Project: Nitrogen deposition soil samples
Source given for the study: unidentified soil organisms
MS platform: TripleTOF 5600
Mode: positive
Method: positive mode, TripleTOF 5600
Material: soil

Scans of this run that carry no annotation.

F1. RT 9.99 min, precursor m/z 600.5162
Ion m/z: 600.5140 565.4695 565.4443 547.4720 547.4467 547.4182 409.3624 326.2610 313.2964 313.2736 309.2471 295.2297 253.1997 109.1030
I(rel): 13 36 9 86 23 13 18 13 14 100 33 12 11 10

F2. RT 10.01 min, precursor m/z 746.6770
Ion m/z: 746.6688 729.6458 711.6596 701.6193 693.6496 693.6166 683.6601 683.6052 666.6149 665.5967 401.3493 384.3263 367.3067 355.3008
I(rel): 2 2 1 47 2 2 2 18 2 100 32 40 2 6

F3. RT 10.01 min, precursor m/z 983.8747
Ion m/z: 983.8704 965.9070 965.8823 965.8469 947.8541 930.7048 683.6201 683.5801 666.5859 665.5919 401.3566 384.3266 355.3058 105.0707
I(rel): 100 4 4 15 20 2 13 5 2 95 26 20 5 1

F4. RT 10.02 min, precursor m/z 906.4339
Ion m/z: 889.4075 889.3560 771.5114 619.2836 601.2565 491.2636 398.3606 266.9970
I(rel): 94 7 15 4 100 5 1 1

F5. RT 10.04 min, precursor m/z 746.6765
Ion m/z: 746.6688 729.6356 701.6125 693.6293 683.6069 666.5918 665.5959 639.5836 566.5032 401.3519 384.3274 367.3061 355.2964 131.0835
I(rel): 7 1 46 4 21 2 100 1 2 34 40 3 5 2

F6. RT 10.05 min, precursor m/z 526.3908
Ion m/z: 491.4813 491.4538 114.0932 100.1104 83.0846 80.0512 69.0770
I(rel): 15 22 1 1 5 100 8

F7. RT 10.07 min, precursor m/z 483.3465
Ion m/z: 105.0682 95.0850 81.0693
I(rel): 24 46 100

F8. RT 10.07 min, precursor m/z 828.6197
Ion m/z: 828.6275 793.6626 779.5248 775.6076 775.5762 761.5610 761.5291 461.3434 461.3208 335.2127 319.2260 265.1781 135.0796 71.0829
I(rel): 100 20 15 10 5 26 5 7 49 3 11 6 2 1

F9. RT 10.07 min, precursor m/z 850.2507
Ion m/z: 850.2448 815.2162 503.1179 503.0947 445.1202 429.0915 415.0367 371.1006 355.0695 341.0190 281.0493 267.0017 223.0650 73.0486
I(rel): 46 16 5 6 32 30 8 61 100 28 32 14 10 6

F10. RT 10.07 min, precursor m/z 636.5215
Ion m/z: 636.5209 618.5225 618.4531 601.5007 601.4651 583.4789 431.3783 413.3800 395.3641 355.3694 297.2549 159.1136 95.0843 93.0737
I(rel): 28 35 39 21 83 41 12 100 95 8 19 11 15 8

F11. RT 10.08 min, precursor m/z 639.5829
Ion m/z: 639.5814 621.6226 621.6059 401.3523 384.3233 382.3837 375.3343 367.2961 358.3111 357.3720 356.3740 341.2705 105.0699 100.1116
I(rel): 100 42 24 24 46 12 24 6 88 16 8 6 11 6

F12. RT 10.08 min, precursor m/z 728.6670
Ion m/z: 728.6734 711.5202 710.6292 695.5437 683.6412 683.5953 683.5695 665.5944 647.6362 647.6179 401.3514 386.3342 384.3275 365.3645
I(rel): 7 8 8 15 25 18 8 100 13 6 22 6 23 6

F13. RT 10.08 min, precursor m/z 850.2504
Ion m/z: 815.2144 815.1699 445.1193 429.0930 415.0487 371.1041 355.0718 341.0201 297.0832 281.0503 266.9983 223.0645 221.0834 207.0367
I(rel): 10 4 25 28 4 52 100 30 10 25 16 10 4 5

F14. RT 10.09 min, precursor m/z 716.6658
Ion m/z: 705.6259 705.5891 685.6168 663.5956 657.6384 657.5849 640.5776 639.5819 401.3482 384.3273 375.3380 358.3064 355.3047 105.0695
I(rel): 4 10 4 3 3 40 3 100 15 18 18 29 4 3

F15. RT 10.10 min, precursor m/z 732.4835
Ion m/z: 714.5452 701.6137 697.6311 696.6074 695.5510 683.5858 679.5830 665.5965 653.4485 401.3592 401.3450 384.3297 105.0692 80.0507
I(rel): 14 55 12 15 12 18 18 100 34 31 14 35 20 52

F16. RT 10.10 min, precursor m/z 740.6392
Ion m/z: 740.6489 732.6218 723.6078 705.6253 705.5959 705.5231 704.6015 681.6464 663.6301 645.6343 645.6111 381.3979 381.3789 319.2979
I(rel): 34 7 19 13 54 6 6 100 43 66 37 9 21 10

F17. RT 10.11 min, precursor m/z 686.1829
Ion m/z: 669.6224 668.6107 667.6387 667.6138 403.3782 402.3519 401.3614 387.3421 386.3385 385.3285 384.3255 355.0857 355.0604 281.0526
I(rel): 14 100 9 12 10 22 10 24 29 15 10 7 12 10

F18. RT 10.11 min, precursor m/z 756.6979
Ion m/z: 739.5886 738.5576 721.5661 703.6110 665.6085 657.5925 639.6146 639.5844 401.3643 384.3238 375.3370 358.3085 311.2800 74.0985
I(rel): 10 16 14 9 15 74 9 100 14 35 16 40 8 9

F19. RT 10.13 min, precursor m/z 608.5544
Ion m/z: 608.5621 592.4814 590.5920 590.5585 590.5329 590.4942 573.4594 572.5380 394.3158 334.2309 327.0909 313.2720 155.0386 134.0933
I(rel): 47 46 18 46 18 28 100 27 23 28 14 27 14 18

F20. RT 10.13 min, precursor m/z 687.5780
Ion m/z: 670.6160 669.6122 633.5663 615.5285 597.5333 597.5132 579.4991 387.3398 386.3471 386.3332 384.3284 357.0657 321.2440 131.0880
I(rel): 18 100 31 23 11 27 11 35 15 16 19 12 20 9

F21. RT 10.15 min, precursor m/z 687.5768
Ion m/z: 687.5807 670.6268 669.6159 651.5577 633.5535 597.5181 579.5002 387.3389 386.3322 385.3261 381.3944 381.3807 364.3599 307.2367
I(rel): 22 53 100 13 39 52 12 31 28 15 29 48 10 10

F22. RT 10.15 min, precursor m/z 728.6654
Ion m/z: 728.6666 708.6169 692.6469 692.6001 683.6077 683.5749 665.5955 647.6287 401.3528 384.3239 382.3799 367.3022 355.2993 131.0851
I(rel): 12 7 3 3 28 5 100 8 35 38 3 2 6 2

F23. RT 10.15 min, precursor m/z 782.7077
Ion m/z: 782.7148 728.5625 724.6258 724.5985 683.6548 683.6249 683.6125 681.6468 665.6247 665.5845 594.5431 411.3670 401.3510 384.3246
I(rel): 61 70 41 35 17 14 90 26 22 87 21 13 46 100

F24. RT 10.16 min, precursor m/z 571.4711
Ion m/z: 553.5110 553.4886 536.4577 535.4945 535.4440 412.3574 411.3605 398.3469 228.2051 147.1133 134.0678 123.1163 107.0496 93.0659
I(rel): 8 20 3 10 3 5 100 5 4 3 3 5 4 5

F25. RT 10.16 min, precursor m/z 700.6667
Ion m/z: 683.6064 666.5955 665.5962 664.5735 401.3533 384.3262 367.2977 355.3005 145.1009 131.0859 117.0696 105.0701
I(rel): 31 2 100 2 32 47 2 5 1 2 1 2

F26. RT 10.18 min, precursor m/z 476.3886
Ion m/z: 397.3435 347.1800 257.1925 193.2007 161.1000 151.1493 147.0841 125.1385 121.0661 109.1010 95.0837 80.0513 74.1021 57.0739
I(rel): 26 4 5 3 2 2 2 3 28 2 2 100 4 2

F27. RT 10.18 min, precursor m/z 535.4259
Ion m/z: 535.4277 519.1205 503.1074 419.3312 381.2899 332.2927 297.1856 290.2466 281.0466 248.2016 173.0751 163.1205 97.0978 94.0665
I(rel): 84 10 9 6 7 100 5 58 22 61 3 4 3 6

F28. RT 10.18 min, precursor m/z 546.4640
Ion m/z: 529.3696 528.4690 528.4423 510.4523 492.4718 403.2331 291.2379 150.1277 133.0885 126.0947 121.0693 89.0585 81.0337 79.0573
I(rel): 100 76 76 51 13 30 15 6 21 27 26 9 11 5

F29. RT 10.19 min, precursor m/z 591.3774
Ion m/z: 574.4089 574.2990 573.4987 573.4632 555.5101 335.2686 313.2747 261.2160 195.0351 134.9829 123.1141 116.9674 95.0901 89.0594
I(rel): 4 3 4 3 3 3 15 8 100 5 3 9 3 4

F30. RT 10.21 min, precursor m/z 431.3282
Ion m/z: 431.3239 237.0836 121.0617 107.0467 97.0998
I(rel): 100 2 8 2 3

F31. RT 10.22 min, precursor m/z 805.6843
Ion m/z: 805.6776 787.5486 769.5089 742.5919 409.3446 409.2011 397.3459 397.3159 269.1952 263.2645 165.1660 139.1464 121.0640 83.0865
I(rel): 22 7 5 5 100 8 93 5 5 6 7 6 18 12

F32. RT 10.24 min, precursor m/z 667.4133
Ion m/z: 649.6492 649.5441 631.4240 621.4062 600.4138 599.4894 599.4280 403.3648 402.3565 401.3564 386.3408 385.3349 384.3311 383.3834
I(rel): 13 2 2 17 3 2 100 4 3 3 11 3 4 4

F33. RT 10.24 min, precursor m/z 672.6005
Ion m/z: 654.6098 654.5792 654.5497 637.5325 619.5472 609.5031 609.4717 600.5369 599.4330 429.3557 385.3277 384.3307 373.3298 165.0904
I(rel): 100 38 14 34 16 47 43 34 18 17 14 36 27 54

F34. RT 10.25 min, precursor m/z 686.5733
Ion m/z: 686.5765 669.6394 669.6164 668.6159 609.4929 429.3710 404.3671 403.3664 402.3596 387.3464 386.3425 385.3298 384.3233 105.0710
I(rel): 35 13 12 100 7 6 11 15 10 31 45 24 9 8

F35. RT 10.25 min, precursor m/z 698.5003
Ion m/z: 681.5729 681.4802 681.4533 680.6417 680.5948 663.5587 662.6403 621.6210 413.3328 402.3597 387.3380 386.3592 386.3340 119.0866
I(rel): 21 100 54 14 32 28 14 27 11 11 24 19 16 76

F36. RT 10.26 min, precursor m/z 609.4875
Ion m/z: 609.4866 592.4590 591.5373 591.5034 574.4562 573.5032 429.3707 379.2945 355.0752 334.2430 217.1237 181.1282 165.0918 163.1138
I(rel): 56 44 9 22 35 16 27 14 20 25 9 16 100 14

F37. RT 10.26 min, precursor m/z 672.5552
Ion m/z: 654.6002 637.5394 637.5140 636.5956 609.4985 609.4722 401.3522 390.3646 389.3447 385.3270 384.3279 373.3256 372.3254 165.0888
I(rel): 100 10 7 33 9 32 8 17 10 12 10 20 26 21

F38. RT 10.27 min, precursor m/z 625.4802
Ion m/z: 608.5292 607.5687 607.5391 590.5306 590.4843 589.5457 278.2256 277.2184 121.1031 93.0723 81.0713 57.0743
I(rel): 3 11 8 32 100 6 2 11 1 3 1 3

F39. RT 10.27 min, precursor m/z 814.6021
Ion m/z: 814.6034 779.5643 761.5505 743.5784 743.5453 461.3273 443.3208 421.2941 407.3139 403.2852 319.2289 279.1936 265.1798 125.0970
I(rel): 64 48 56 5 36 79 8 100 9 8 4 7 8 9

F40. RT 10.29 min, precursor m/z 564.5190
Ion m/z: 564.5159 393.3277 377.2703 282.2842 243.2387 147.1157 121.1045 99.1165 97.0971 89.0611 85.1032 71.0900
I(rel): 100 70 21 18 13 3 3 3 20 3 3 7

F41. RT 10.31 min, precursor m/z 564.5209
Ion m/z: 547.2692 395.1855 276.2664 207.0332 136.1118 117.0985 89.0574 83.0956
I(rel): 39 100 84 97 59 54 24 15

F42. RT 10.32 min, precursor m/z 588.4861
Ion m/z: 588.4944 571.4326 570.5455 570.4682 553.4534 552.4576 429.3270 281.0468 195.0332 123.1156 116.9687 95.0857 81.0687 69.0753
I(rel): 100 25 5 66 86 22 9 15 78 10 22 27 16 6

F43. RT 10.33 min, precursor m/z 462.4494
Ion m/z: 445.4229 341.0384 341.0121 256.1507 151.0964 133.0852 89.0628 85.1036 73.0482 55.0587
I(rel): 100 35 83 15 32 22 40 42 4 14

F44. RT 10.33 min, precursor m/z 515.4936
Ion m/z: 133.0854 122.0960
I(rel): 4 100

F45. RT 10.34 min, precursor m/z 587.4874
Ion m/z: 570.4266 569.4917 569.4420 191.1870 164.0809 150.1423 129.0558 105.0702 97.0633 95.0856 85.1067 81.0701 69.0748
I(rel): 18 100 36 5 20 9 13 4 11 22 18 3 6

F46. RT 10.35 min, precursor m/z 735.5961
Ion m/z: 735.5975 718.6204 718.3345 700.5046 682.6084 682.5684 664.5911 616.4214 475.3836 423.3715 346.1473 237.1521 175.0802 165.0899
I(rel): 100 20 19 6 14 10 8 6 17 6 4 5 4 5

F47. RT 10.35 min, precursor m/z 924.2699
Ion m/z: 924.2689 889.2420 889.2116 577.1187 503.1154 445.1216 429.0895 371.1032 355.0709 341.0226 297.0885 281.0506 267.0063 223.0629
I(rel): 85 29 8 9 10 37 70 87 100 33 11 25 11 9

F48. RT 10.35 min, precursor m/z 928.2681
Ion m/z: 928.2678 893.2302 449.1231 446.1218 431.0807 430.0814 374.0971 373.0952 372.1033 357.0718 355.0697 344.0063 343.0161 341.0195
I(rel): 71 41 42 74 57 33 53 62 27 100 90 29 27 25

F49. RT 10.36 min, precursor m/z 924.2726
Ion m/z: 889.2399 889.2037 519.1415 503.1037 445.1232 429.0867 371.1044 355.0705 341.0158 297.0782 281.0512 266.9998 223.0623 147.0659
I(rel): 34 14 11 12 54 89 92 100 41 11 30 16 17 9

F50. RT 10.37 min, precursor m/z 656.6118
Ion m/z: 639.6108 639.5800 638.6080 638.5905 638.5620 621.4901 620.5703 603.4952 495.2541 439.1899 383.1522 358.3008 327.0822 189.1655
I(rel): 15 39 19 15 14 19 55 23 100 44 37 29 38 13

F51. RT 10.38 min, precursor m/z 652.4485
Ion m/z: 652.4537 635.5336 634.6393 617.5456 617.5156 617.4980 607.3854 551.3326 495.2639 439.2036 383.1404 353.2670 339.2896 327.0790
I(rel): 36 5 17 9 17 12 100 57 86 34 6 18 9 17

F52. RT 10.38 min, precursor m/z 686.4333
Ion m/z: 686.4279 669.6603 669.6216 668.6450 668.6095 607.3925 495.2621 404.3658 387.3398 386.3372 385.3228 384.3247 105.0684 80.0501
I(rel): 22 9 10 12 100 12 13 10 19 38 23 13 9 29

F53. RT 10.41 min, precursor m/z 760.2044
Ion m/z: 742.5940 701.6202 683.6507 683.6056 665.6548 665.5966 429.0942 401.3521 384.3276 371.1029 355.2938 355.0688 343.0367 147.0695
I(rel): 3 57 2 23 2 100 4 36 42 4 5 8 2 2

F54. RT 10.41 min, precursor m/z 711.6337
Ion m/z: 711.6280 694.6186 693.6343 675.5961 666.6638 666.6340 648.6779 648.6508 423.3719 423.3549 401.3562 384.3299 382.3739 95.0820
I(rel): 100 19 50 24 21 9 27 95 10 19 33 7 9 7

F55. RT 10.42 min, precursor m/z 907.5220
Ion m/z: 907.5115 872.6475 854.6289 754.5513 629.2361 629.2025 628.2052 597.1836 569.2040 569.1774 414.3156 398.3890 397.3747 301.1572
I(rel): 100 21 8 7 31 32 3 35 72 4 4 7 7 5

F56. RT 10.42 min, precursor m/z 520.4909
Ion m/z: 520.4836 349.2917 244.8230 195.1216 89.0632 89.0577 85.0988
I(rel): 100 20 6 20 10 3 13

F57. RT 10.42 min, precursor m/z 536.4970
Ion m/z: 504.1277 503.1340 503.1039 483.4390 415.0315 341.0160 282.0470 281.0533 265.0258 223.0565 221.0837 207.0282 147.0663 73.0493
I(rel): 37 7 15 10 16 16 31 100 7 7 8 13 27 7

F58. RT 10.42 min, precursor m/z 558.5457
Ion m/z: 540.4654 281.0564 147.0661 133.0901 95.0861
I(rel): 100 17 19 6 15

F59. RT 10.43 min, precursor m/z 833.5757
Ion m/z: 833.5729 748.5217 707.5979 195.0318
I(rel): 100 10 21 1

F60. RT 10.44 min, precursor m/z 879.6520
Ion m/z: 879.6415 710.6226 710.6006 685.6292 685.5895 667.6697 667.6047 403.3684 401.3540 386.3428 384.3430 195.0362 152.9877 116.9685
I(rel): 78 25 5 20 3 2 20 2 2 5 2 100 4 9

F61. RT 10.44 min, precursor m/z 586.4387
Ion m/z: 586.4331 569.4128 530.3669 528.6980 474.3077 418.2482 362.1833 324.2084 306.1205 282.1607 250.0585
I(rel): 52 4 55 1 100 40 15 1 10 2 3

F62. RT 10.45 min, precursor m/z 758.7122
Ion m/z: 758.7063 685.6561 685.6249 667.6587 667.6189 667.5903 411.3581 403.3726 401.3579 401.3451 386.3408 384.3252 355.3061 74.0979
I(rel): 100 5 25 6 46 17 4 20 4 6 53 25 11 26

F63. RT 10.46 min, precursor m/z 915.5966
Ion m/z: 915.5899 898.6773 830.5206 736.5627 707.6029 586.4396 574.5551 574.5198 573.5338 573.5170 556.5222 530.3764 474.3164 330.1910
I(rel): 7 3 2 4 7 100 3 5 4 2 6 14 9 2

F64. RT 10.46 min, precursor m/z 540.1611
Ion m/z: 540.1578 523.1354 507.1023 419.0324 343.0193 330.9608 328.9629 285.0451 284.0495 283.0469 282.0519 281.0524 149.0629 147.0658
I(rel): 34 29 49 36 18 21 20 60 42 100 17 28 23 25

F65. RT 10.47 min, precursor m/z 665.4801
Ion m/z: 647.6426 629.6312 586.4391 530.3743 474.3161 418.2515 383.3992 381.3840 366.3735 364.3573 117.1389 100.1126
I(rel): 100 2 8 5 7 2 26 23 7 8 1 7

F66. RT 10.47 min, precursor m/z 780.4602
Ion m/z: 763.5812 707.6042 681.6291 195.0377 116.9714
I(rel): 3 100 3 23 3

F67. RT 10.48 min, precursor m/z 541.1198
Ion m/z: 541.1208 524.1268 508.0970 420.0391 326.9677 286.0492 285.0461 284.0491 283.0536 281.0536 265.0201 248.9881 207.0364 147.0660
I(rel): 100 3 4 4 7 3 5 11 8 15 9 3 3 8

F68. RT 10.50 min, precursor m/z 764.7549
Ion m/z: 747.5192 729.5865 710.6152 710.5851 707.6102 707.5784 665.6552 647.7083 647.6422 383.3991 381.3853 366.3740 364.3514 100.1124
I(rel): 3 4 6 2 3 3 70 4 100 18 14 6 4 3

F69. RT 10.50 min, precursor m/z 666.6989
Ion m/z: 649.6691 649.6507 648.6431 630.6364 384.4024 383.3995 382.3873 381.3847 367.3746 366.3713 365.3589 364.3578 101.1164 100.1127
I(rel): 2 7 100 1 17 14 14 12 5 3 4 2 2 7

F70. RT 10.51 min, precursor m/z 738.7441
Ion m/z: 738.7504 726.5946 726.5597 721.5735 665.7047 665.6500 647.6401 643.5891 549.4849 510.4585 383.4045 381.3807 276.2716 74.0984
I(rel): 7 2 2 8 3 69 100 2 2 3 7 7 3 6

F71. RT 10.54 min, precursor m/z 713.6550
Ion m/z: 713.6635 696.5463 696.5220 695.6470 668.6926 668.6707 650.6465 649.6799 534.4954 524.4727 516.4773 414.3900 384.3315 262.2554
I(rel): 57 22 22 64 28 33 100 22 30 19 29 22 29 36

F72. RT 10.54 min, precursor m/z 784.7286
Ion m/z: 784.7266 766.5920 725.6075 724.6559 724.6094 685.6300 667.6050 647.6554 647.6279 403.3661 401.3492 386.3441 383.3991 100.1142
I(rel): 37 8 9 6 100 27 86 15 7 13 15 19 7 7

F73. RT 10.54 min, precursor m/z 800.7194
Ion m/z: 800.7288 701.6483 701.6006 683.6001 667.6229 665.6568 665.6332 665.5815 665.5490 647.6418 401.3432 386.3548 384.3276 136.1133
I(rel): 63 42 86 53 19 41 45 100 38 31 37 40 47 18

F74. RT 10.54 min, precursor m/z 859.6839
Ion m/z: 859.6905 841.6725 665.6501 647.7086 647.6425 383.3920 381.3808 364.3546 195.0359 116.9681
I(rel): 18 8 100 7 91 4 14 5 30 6

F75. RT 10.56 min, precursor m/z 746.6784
Ion m/z: 746.6863 701.6132 693.6329 687.6293 683.5955 669.6208 665.5949 645.6158 402.3569 401.3516 387.3437 384.3254 381.3860 355.3036
I(rel): 10 54 4 4 27 15 100 6 4 31 4 35 14 4

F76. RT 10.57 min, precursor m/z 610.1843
Ion m/z: 610.1888 592.5950 592.5697 415.0332 400.9902 355.0684 326.9655 308.2965 281.0502 266.9988 221.0858 207.0353 147.0659 73.0498
I(rel): 54 18 9 9 12 100 17 12 20 20 17 11 8 8

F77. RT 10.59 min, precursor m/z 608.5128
Ion m/z: 591.5684 573.5737 573.5026 563.4612 395.2047 381.2871 360.3477 360.3249 342.3209 339.2446 327.0940 318.2791 277.1704 276.2342
I(rel): 4 8 5 100 3 6 3 61 4 5 3 33 3 38

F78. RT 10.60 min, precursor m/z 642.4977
Ion m/z: 624.5708 607.5964 589.5374 589.5084 563.4570 381.2913 360.3256 339.2448 318.2796 297.1921 276.2370 276.2191 255.1538 80.0511
I(rel): 2 2 2 5 100 6 58 2 27 2 14 5 2 5

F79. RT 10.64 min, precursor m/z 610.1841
Ion m/z: 592.5835 592.5296 592.4156 565.4706 415.0451 415.0372 400.9918 355.0683 326.9714 281.0507 267.0009 221.0839 147.0648 73.0472
I(rel): 19 16 7 10 17 8 10 100 6 25 32 37 10 8

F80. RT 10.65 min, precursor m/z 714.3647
Ion m/z: 714.3715 696.6182 696.5359 696.4763 669.6830 669.6213 534.4998 534.4777 518.4900 516.4818 386.3528 386.3353 264.2669 262.2526
I(rel): 6 7 100 8 6 19 22 21 22 34 9 12 7 46

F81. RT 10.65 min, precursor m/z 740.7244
Ion m/z: 722.5339 687.5859 681.6459 667.6512 663.6656 663.6382 645.6249 560.5408 524.4695 381.3853 364.3549 264.2702 262.2558 100.1146
I(rel): 5 15 100 2 3 19 91 11 11 23 5 4 5 3

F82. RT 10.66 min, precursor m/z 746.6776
Ion m/z: 746.6818 701.6176 693.6242 687.6251 683.6111 683.5839 669.6273 666.5996 665.5974 536.5117 401.3514 387.3565 384.3263 355.2987
I(rel): 8 56 4 4 18 4 7 3 100 2 26 2 29 6

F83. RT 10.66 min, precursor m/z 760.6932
Ion m/z: 760.6827 756.5557 725.6567 701.6625 701.6149 683.6048 669.6539 666.5926 665.5934 401.3541 395.3632 384.3263 355.2958 131.0862
I(rel): 6 30 1 4 42 25 1 3 100 26 1 36 2 1

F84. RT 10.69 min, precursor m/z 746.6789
Ion m/z: 746.6705 701.6161 693.6550 687.6290 683.6007 669.6180 666.5908 665.5967 404.3646 401.3526 400.3532 384.3249 367.3058 355.3002
I(rel): 2 55 2 4 18 7 3 100 2 31 3 35 2 4

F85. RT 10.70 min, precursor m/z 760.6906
Ion m/z: 760.6896 750.5481 702.6055 701.6702 701.6175 683.6368 683.6028 683.5756 665.5958 563.6047 401.3575 395.3650 384.3213 355.3050
I(rel): 13 70 3 1 55 4 13 2 100 1 32 1 32 2

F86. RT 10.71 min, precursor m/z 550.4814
Ion m/z: 550.4879 532.4761 532.4504 514.4450 298.2806 296.2513 278.2471 261.2307 261.2159 260.2409 260.2238 207.2118 178.1555 80.0517
I(rel): 100 22 4 7 3 6 34 4 3 4 3 2 3 2

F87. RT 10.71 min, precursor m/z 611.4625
Ion m/z: 611.4568 593.5541 576.4912 356.0655 355.0681 327.9531 282.0461 268.0098 222.0778 221.0822 147.0665 107.0443 97.0990 95.0858
I(rel): 100 5 11 33 9 2 5 3 6 2 9 5 3 3

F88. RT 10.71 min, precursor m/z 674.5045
Ion m/z: 657.6085 657.5829 639.5822 638.5891 533.4839 512.4991 401.3565 384.3279 375.3372 358.3118 355.3045 281.2454 136.0600 105.0714
I(rel): 9 27 100 3 9 3 13 25 11 38 6 5 7 3

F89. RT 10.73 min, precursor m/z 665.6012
Ion m/z: 647.6432 401.3554 384.3290 383.3966 381.3840 366.3739 364.3585 100.1125
I(rel): 100 2 4 20 18 5 4 6

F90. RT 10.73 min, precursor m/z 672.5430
Ion m/z: 672.5381 647.6316 647.6206 619.5556 455.3454 427.3159 383.4003 381.3767 366.3788 364.3521 269.2430 241.2078 100.1140 85.1031
I(rel): 32 7 34 9 24 16 100 87 29 43 50 32 9 5

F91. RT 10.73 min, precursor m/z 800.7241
Ion m/z: 800.7341 701.6540 701.6138 683.6049 667.6180 665.6251 665.5916 401.3574 384.3336 355.2915 100.1127
I(rel): 2 14 65 45 2 32 100 30 23 4 5
